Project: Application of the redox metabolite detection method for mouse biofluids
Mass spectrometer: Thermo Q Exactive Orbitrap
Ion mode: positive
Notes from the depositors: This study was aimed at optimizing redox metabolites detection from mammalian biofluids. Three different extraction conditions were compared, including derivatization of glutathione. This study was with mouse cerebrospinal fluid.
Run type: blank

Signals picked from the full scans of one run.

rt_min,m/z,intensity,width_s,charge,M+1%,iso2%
9.82,293.174,1.7e4,35,-,-,-
9.82,316.188,1.6e4,11,-,-,-
9.82,240.918,1.6e4,16,-,-,-
9.82,99.055,1.5e4,20,-,-,-
9.82,211.952,1.5e4,17,-,-,-
9.82,126.128,1.3e4,26,-,-,-
9.82,391.960,1.3e4,11,-,-,-
9.82,355.284,1.3e4,14,-,-,-
9.82,266.183,1.1e4,11,-,-,-
9.85,290.884,2.2e4,152,-,-,-
9.85,178.903,1.9e4,49,-,-,-
9.85,146.925,1.4e4,8,-,-,-
9.85,833.239,1.4e4,21,-,-,-
9.85,140.118,1.3e4,11,-,-,-
9.85,227.128,1.3e4,17,-,-,-
9.85,255.231,1.3e4,14,-,-,-
9.85,112.076,1.2e4,20,-,-,-
9.85,262.165,1.2e4,20,-,-,-
9.87,188.941,2.0e4,70,-,-,-
9.87,213.185,2.0e4,81,-,-,-
9.87,128.071,1.8e4,43,-,-,-
9.87,144.102,1.7e4,15,-,-,-
9.87,424.363,1.6e4,30,-,-,-
9.87,277.179,1.5e4,12,-,-,-
9.87,155.070,1.5e4,24,-,-,-
9.87,199.133,1.5e4,15,-,-,-
9.87,155.982,1.5e4,22,-,-,-
9.87,150.091,1.4e4,6,-,-,-
9.90,198.949,2.0e4,88,-,-,-
9.90,208.938,1.9e4,26,-,-,-
9.90,185.165,1.6e4,44,-,-,-
9.90,184.920,1.6e4,13,-,-,-
9.90,196.133,1.5e4,27,-,-,-
9.90,425.287,1.3e4,11,-,-,-
9.90,289.273,1.3e4,12,-,-,-
9.92,402.882,2.0e4,41,-,-,-
9.92,126.055,1.7e4,32,-,-,-
9.92,231.159,1.6e4,18,-,-,-
9.92,549.412,1.5e4,11,-,-,-
9.92,165.091,1.5e4,9,-,-,-
9.92,116.071,1.4e4,11,-,-,-
9.92,131.107,1.3e4,17,-,-,-
9.95,143.154,1.9e4,12,-,-,-
9.95,288.195,1.7e4,20,-,-,-
9.95,179.128,1.7e4,40,-,-,-
9.95,297.959,1.6e4,14,-,-,-
9.95,351.937,1.5e4,12,-,-,-
9.95,121.086,1.3e4,15,-,-,-
9.95,130.123,1.3e4,17,-,-,-
9.97,196.105,2.1e4,86,-,-,-
9.97,361.365,1.7e4,10,-,-,-
9.97,275.164,1.7e4,11,-,-,-
9.97,137.060,1.2e4,9,-,-,-
10.00,212.164,1.3e4,16,-,-,-
10.03,404.858,2.1e4,10,-,-,-
10.03,182.024,2.0e4,39,-,-,-
10.03,163.112,2.0e4,35,-,-,-
10.03,326.146,1.4e4,42,-,-,-
10.03,220.199,1.3e4,10,-,-,-
10.11,116.107,1.6e4,13,-,-,-
10.14,225.196,2.1e4,9,-,-,-
10.14,230.139,2.1e4,11,-,-,-
10.14,449.366,1.8e4,26,-,-,-
10.18,237.169,2.0e4,20,-,-,-
10.18,142.086,2.0e4,15,-,-,-
10.18,145.170,1.8e4,11,-,-,-
10.18,179.128,1.6e4,9,-,-,-
10.18,171.959,1.4e4,13,-,-,-
10.22,465.376,1.9e4,24,-,-,-
10.22,213.185,1.5e4,9,-,-,-
10.25,240.142,2.3e4,13,-,-,-
10.25,155.047,2.1e4,13,-,-,-
10.25,251.070,1.9e4,22,-,-,-
10.25,437.344,1.7e4,15,-,-,-
10.25,166.097,1.6e4,13,-,-,-
10.25,297.960,1.4e4,15,-,-,-
10.25,132.102,1.4e4,15,-,-,-
10.29,211.169,2.0e4,20,-,-,-
10.29,482.404,1.9e4,9,-,-,-
10.29,168.138,1.7e4,13,-,-,-
10.29,158.117,1.6e4,15,-,-,-
10.29,181.159,1.4e4,13,-,-,-
10.29,111.055,1.3e4,9,-,-,-
10.33,190.050,2.3e4,20,-,-,-
10.33,137.025,2.2e4,11,-,-,-
10.33,177.112,2.1e4,11,-,-,-
10.33,284.867,1.5e4,9,-,-,-
10.33,300.904,1.3e4,11,-,-,-
10.36,366.874,2.3e4,31,-,-,-
10.36,117.102,2.3e4,20,-,-,-
10.36,157.028,2.2e4,13,-,-,-
10.36,155.982,2.1e4,33,-,-,-
10.36,157.086,2.0e4,15,-,-,-
10.36,244.190,1.8e4,15,-,-,-
10.36,187.945,1.7e4,11,-,-,-
10.36,760.217,1.7e4,9,-,-,-
10.36,573.490,1.6e4,15,-,-,-
10.36,832.238,1.5e4,11,-,-,-
10.40,304.936,2.3e4,13,-,-,-
10.40,120.089,1.8e4,64,-,-,-
